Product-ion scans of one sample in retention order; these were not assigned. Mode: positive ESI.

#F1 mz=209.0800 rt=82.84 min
192.144;83
191.052;1000
181.171;29
168.095;37
167.077;581
166.139;51
165.114;21
153.106;20
152.096;289
151.129;86
150.027;22
149.049;847
137.831;26
126.060;21
124.139;21
123.091;22
121.138;21
109.064;30
95.070;20

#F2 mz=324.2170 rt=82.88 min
307.287;427
306.282;1000
305.257;105
296.292;103
289.210;78
281.927;126
279.189;669
266.300;226
265.121;158
264.244;818
252.241;131
251.315;93
239.058;245
238.129;176
237.157;81
227.224;79
226.243;163
225.210;149
212.097;91
210.123;71
207.254;73
142.137;100

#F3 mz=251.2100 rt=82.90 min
234.191;279
233.162;327
223.275;28
215.202;37
209.140;44
205.264;40
195.121;45
194.152;314
193.120;104
191.213;189
180.206;99
179.087;251
175.091;48
154.131;1000
153.130;109
139.123;136
138.141;75
134.116;32
133.136;54
124.064;161
123.054;30
117.054;28

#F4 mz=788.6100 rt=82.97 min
771.765;176
770.879;192
770.046;111
745.654;21
743.117;21
730.632;34
729.628;22
728.661;111
710.919;22
704.195;31
703.476;38
695.488;26
647.758;30
603.673;639
559.615;24
552.700;265
532.685;34
508.586;31
506.398;41
504.543;25
185.090;36
184.040;1000

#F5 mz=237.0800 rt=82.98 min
237.083;118
195.036;1000
134.979;40
116.968;355

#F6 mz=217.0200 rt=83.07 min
200.128;189
199.038;865
180.891;38
176.042;260
175.108;80
174.132;38
173.182;251
159.068;117
158.134;388
157.113;1000
156.205;279
155.055;279
147.075;38
142.976;128
135.113;52
133.086;50
128.165;42
123.064;34
121.152;53
115.114;40
111.128;111
107.119;41

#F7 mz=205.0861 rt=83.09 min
189.186;65
188.165;497
187.223;179
164.911;39
164.066;333
163.153;804
149.145;1000
148.042;117
147.019;257
146.091;33
145.026;86
121.111;225
107.067;77
97.034;35
81.065;52

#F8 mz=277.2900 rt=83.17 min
260.250;41
259.137;147
235.160;38
231.192;38
221.073;27
220.234;56
219.196;26
217.184;58
203.104;27
180.233;29
146.097;1000
132.099;332

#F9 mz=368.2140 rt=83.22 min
351.382;45
350.265;146
333.340;25
322.361;20
310.329;37
308.207;35
283.182;27
132.082;1000

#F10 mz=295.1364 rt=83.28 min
278.299;859
277.229;1000
259.323;149
253.304;135
252.262;59
239.227;83
237.203;207
235.135;251
221.189;91
220.229;98
209.172;108
198.229;106
197.251;88
196.148;691
182.123;147
181.175;311
180.212;366
179.163;111
178.212;160
140.122;432
139.141;88
138.105;78

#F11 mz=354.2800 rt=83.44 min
337.287;320
296.195;21
294.239;33
175.121;620
118.110;422
103.088;1000

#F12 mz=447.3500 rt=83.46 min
431.032;388
429.419;163
389.190;55
388.229;24
387.210;86
363.135;36
362.116;20
307.166;261
289.109;1000
287.110;22
235.243;45
148.988;77
141.058;600
99.055;150
85.069;191

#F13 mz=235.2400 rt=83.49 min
219.081;23
218.152;269
217.185;700
193.966;52
193.092;572
191.215;24
189.106;69
178.195;955
177.107;53
176.148;78
175.159;310
164.161;27
161.098;39
151.074;62
138.159;1000
137.096;38
136.151;212
132.153;541
119.151;47
113.150;31
109.099;30
98.116;39

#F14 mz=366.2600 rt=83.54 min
349.347;244
258.953;213
252.805;216
227.239;175
154.120;1000
152.970;208
152.013;226
139.985;168
114.083;175
99.984;171
95.889;176

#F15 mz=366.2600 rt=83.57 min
349.398;1000
338.676;160
337.964;262
330.302;380
324.287;161
323.224;271
322.337;199
321.317;293
309.239;563
308.176;412
307.039;390
306.178;638
305.256;279
294.288;312
293.316;213
251.170;187
221.235;267
212.189;184
181.180;166
163.202;276
154.197;767
142.083;210

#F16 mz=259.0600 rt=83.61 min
242.236;151
241.177;1000
240.211;282
230.232;118
229.193;239
223.098;93
217.191;211
214.180;59
203.160;189
202.124;267
200.236;359
199.146;481
198.140;535
185.090;681
175.130;85
162.088;979
161.055;75
156.981;71
149.121;75
140.986;86
135.086;61
129.055;105

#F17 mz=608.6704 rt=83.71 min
591.803;367
590.841;1000
552.439;54

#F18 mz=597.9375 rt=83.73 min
589.028;112
581.457;825
580.450;915
579.526;1000
563.551;133
562.524;113
561.726;223
553.227;113
552.469;176
540.541;259
539.599;352
538.413;195
537.714;523
524.241;120
513.229;445
512.300;246
509.421;129
499.074;147
451.270;134
443.324;133
425.272;129
393.816;125

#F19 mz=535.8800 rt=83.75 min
476.870;490
451.862;103
434.859;72
417.857;909
415.036;312
392.849;104
359.029;143
358.844;221
344.977;271
341.017;62
322.915;134
320.919;256
304.904;61
302.908;113
299.062;1000
281.051;560
261.907;62
239.095;60
223.064;86
221.084;105
167.055;211
149.045;500

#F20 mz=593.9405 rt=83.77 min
577.131;253
576.641;161
568.305;62
518.661;58
487.194;76
431.904;63
419.853;341
360.838;106
352.392;106
327.337;315
310.310;1000
309.326;234
287.001;68
282.315;130
279.917;64
256.982;62
153.152;64
130.020;63
127.061;66
121.843;64
95.086;68
94.084;64

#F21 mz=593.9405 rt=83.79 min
585.342;381
577.563;346
576.658;1000
575.645;901
562.424;69
557.550;91
549.569;114
548.543;76
536.490;162
535.571;86
534.608;238
533.777;250
525.433;61
519.604;72
512.452;57
511.382;65
509.268;91
506.507;85
463.165;70
425.474;57
356.194;70
295.358;94

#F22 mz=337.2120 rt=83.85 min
320.188;169
319.300;1000
309.316;69
295.094;176
280.261;81
279.229;234
278.211;74
277.203;320
275.313;56
265.122;81
255.256;105
249.257;69
233.132;62
223.241;70
221.208;62
193.240;99
183.152;60
182.229;50
179.112;182
168.959;71
123.109;57
118.926;55

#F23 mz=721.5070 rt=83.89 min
705.623;71
704.649;465
703.544;1000
679.369;191
664.517;77
663.691;231
662.684;102
661.740;175
660.632;231
637.228;127
636.136;290
597.597;135
596.391;130
595.384;301
580.738;183
578.630;116
577.781;82
574.726;107
550.138;96
537.528;68
533.518;105
183.994;296

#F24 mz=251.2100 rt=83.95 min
234.248;178
233.158;306
223.256;23
215.225;52
209.109;61
195.154;37
194.134;282
193.171;105
191.134;162
179.132;178
178.184;24
169.219;50
154.109;1000
153.152;89
152.136;27
140.178;31
139.105;110
134.166;35
133.093;51
124.084;127
123.068;33
98.131;57

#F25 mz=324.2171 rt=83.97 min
308.117;113
307.315;438
306.320;1000
305.248;128
296.783;54
288.307;60
282.272;145
281.222;114
280.212;86
279.168;450
266.316;204
265.181;135
251.059;82
247.221;133
239.086;242
226.267;94
224.206;91
213.210;57
206.179;52
179.118;60
153.164;51
97.059;53

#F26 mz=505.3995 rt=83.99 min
496.889;188
489.399;55
488.442;238
487.479;1000
470.443;77
463.310;98
461.534;62
459.804;66
448.440;55
447.342;327
446.314;130
445.417;220
444.697;70
431.465;59
421.045;223
420.220;99
417.117;122
375.416;86
364.349;116
281.129;54
249.148;61
221.065;52

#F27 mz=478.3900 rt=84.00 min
437.863;39
419.852;1000
418.855;263
378.852;21
360.839;624
359.843;121
322.914;403
304.904;175
300.908;25
281.912;117
264.909;21
263.901;168
109.101;23
97.101;22

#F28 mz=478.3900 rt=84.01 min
461.322;598
460.417;1000
459.731;148
443.383;84
437.163;59
436.330;107
435.327;83
434.314;136
433.381;279
421.144;234
420.149;394
419.094;389
418.163;408
416.375;75
415.375;61
405.166;65
394.081;123
393.272;208
391.356;56
374.225;62
360.886;153
359.851;124

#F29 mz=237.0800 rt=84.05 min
237.083;119
195.036;1000
134.978;37
116.968;365

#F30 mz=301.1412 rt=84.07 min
284.324;332
283.284;1000
271.091;228
267.220;282
258.188;307
257.166;508
255.255;412
245.182;732
243.151;296
218.264;997
199.113;49
189.090;71
183.078;61
179.091;176
155.106;34
133.165;101

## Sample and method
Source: Homo sapiens
Mass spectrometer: LTQ Orbitrap Velos
Sample: method: lipidomics LC-MS/MS positive mode, HSS T3 column, LTQ Orbitrap Velos; time: 0 h; material: primary human airway epithelial cells; treatment: icMERS-CoV infection
Dataset: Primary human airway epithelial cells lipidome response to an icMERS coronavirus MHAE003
